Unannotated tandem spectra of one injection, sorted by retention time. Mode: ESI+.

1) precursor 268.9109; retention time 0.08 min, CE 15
INTENSE | 132.9067 149.9075 153.0710 160.9935 180.9228 210.8791 212.8754 246.2496
MODERATE | 167.9331 178.9142

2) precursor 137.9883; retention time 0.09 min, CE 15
INTENSE | 101.4106

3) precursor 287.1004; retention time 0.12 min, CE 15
INTENSE | 209.8727
MODERATE | 138.8793 192.8705 210.8735 211.8773 229.8737
FAINT | 139.8870 227.8837 262.2292 273.8314

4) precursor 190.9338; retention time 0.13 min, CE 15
INTENSE | 107.0499 135.0446 137.0286 150.9144
MODERATE | 110.0698 139.9494 177.0383

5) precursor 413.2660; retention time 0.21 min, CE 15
INTENSE | 190.0182 206.8163 342.8139 413.2681
MODERATE | 236.9297 284.9512 298.8087 304.7980 315.7888 327.8069

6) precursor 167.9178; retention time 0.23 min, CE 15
INTENSE | 166.0715

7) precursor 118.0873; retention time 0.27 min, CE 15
INTENSE | 103.0546

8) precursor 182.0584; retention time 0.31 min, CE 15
INTENSE | 118.8457 149.9080
MODERATE | 113.9650 123.1068 124.0526 170.0694

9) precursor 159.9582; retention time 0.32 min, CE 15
INTENSE | 133.0768

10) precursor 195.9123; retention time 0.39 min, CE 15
INTENSE | 138.9517 174.0457
MODERATE | 138.9597 156.9592

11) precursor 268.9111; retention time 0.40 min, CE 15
INTENSE | 121.0819 175.0759 180.9198 199.9240 212.9500 219.0428 230.8860 240.9385 247.8847 261.7958

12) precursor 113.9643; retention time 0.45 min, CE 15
INTENSE | 105.1245 109.1800 111.9380

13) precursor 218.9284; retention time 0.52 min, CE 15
INTENSE | 103.0542 136.9211 149.0310 154.0655
MODERATE | 107.0472 112.9982 120.9229 138.9288 140.8754 170.1075

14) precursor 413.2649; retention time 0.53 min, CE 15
INTENSE | 187.0817 206.8734 248.8351 249.8404 267.8433 282.8684 311.8371 312.8402 360.0508 370.6950

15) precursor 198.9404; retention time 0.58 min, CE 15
INTENSE | 108.9632
MODERATE | 110.9594 112.9246 114.9546 116.9878 126.9730 140.9149 142.9508 182.9597 185.9066

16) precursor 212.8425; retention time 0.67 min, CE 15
INTENSE | 136.9312 154.9373

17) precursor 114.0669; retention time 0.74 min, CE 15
INTENSE | 114.0694

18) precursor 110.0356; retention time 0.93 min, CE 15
INTENSE | 103.9547

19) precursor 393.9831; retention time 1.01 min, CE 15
INTENSE | 131.9481 145.9665 155.9514 173.9617 201.9565 219.1120
MODERATE | 129.9689 185.1030 275.0573 308.9623

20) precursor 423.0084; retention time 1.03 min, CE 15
INTENSE | 124.9910 168.9803
MODERATE | 126.9756 141.0199 142.0324 172.0405 178.0017 185.9640 262.0034 277.0940

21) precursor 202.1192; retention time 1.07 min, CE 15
INTENSE | 114.0568 122.9415 131.0522 132.0805 160.0634 160.0778
MODERATE | 129.0755 134.0616 143.0630 158.0646

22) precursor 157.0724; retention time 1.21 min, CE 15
INTENSE | 100.0763 123.1014 129.0778 142.0683 157.0745
MODERATE | 111.0554 117.0583 130.0657 138.9950 142.0496

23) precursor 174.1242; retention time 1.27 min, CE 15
INTENSE | 108.0829 132.0193 132.0435 174.1232
MODERATE | 111.0567 117.0358 117.0582 146.0747 149.1078 158.0628

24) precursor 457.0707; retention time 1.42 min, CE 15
INTENSE | 143.0470
MODERATE | 121.0635 160.0741 240.0287
FAINT | 122.0703 179.0579 190.1322 193.0276 316.9875 331.0278

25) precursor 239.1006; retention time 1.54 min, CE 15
INTENSE | 160.0785 196.0988
MODERATE | 116.0508 126.0935 144.0437 148.1146 162.0544 179.9521 196.9520 239.1004

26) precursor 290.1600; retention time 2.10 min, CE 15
INTENSE | 115.0545 119.0500 120.0823 147.0974 150.0775 168.0456 172.0780 188.1051 190.0886 248.1288

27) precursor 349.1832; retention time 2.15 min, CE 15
INTENSE | 349.1835
FAINT | 120.0821 145.0290

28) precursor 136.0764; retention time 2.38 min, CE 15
INTENSE | 108.0545 136.0771

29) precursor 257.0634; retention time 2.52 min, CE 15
INTENSE | 105.0674 116.0537 118.9191 157.0762 160.0748 172.0762 175.0878 177.0234 189.0948 226.7428

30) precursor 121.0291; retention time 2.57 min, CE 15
INTENSE | 121.0285

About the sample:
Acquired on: Waters SYNAPT G2-S
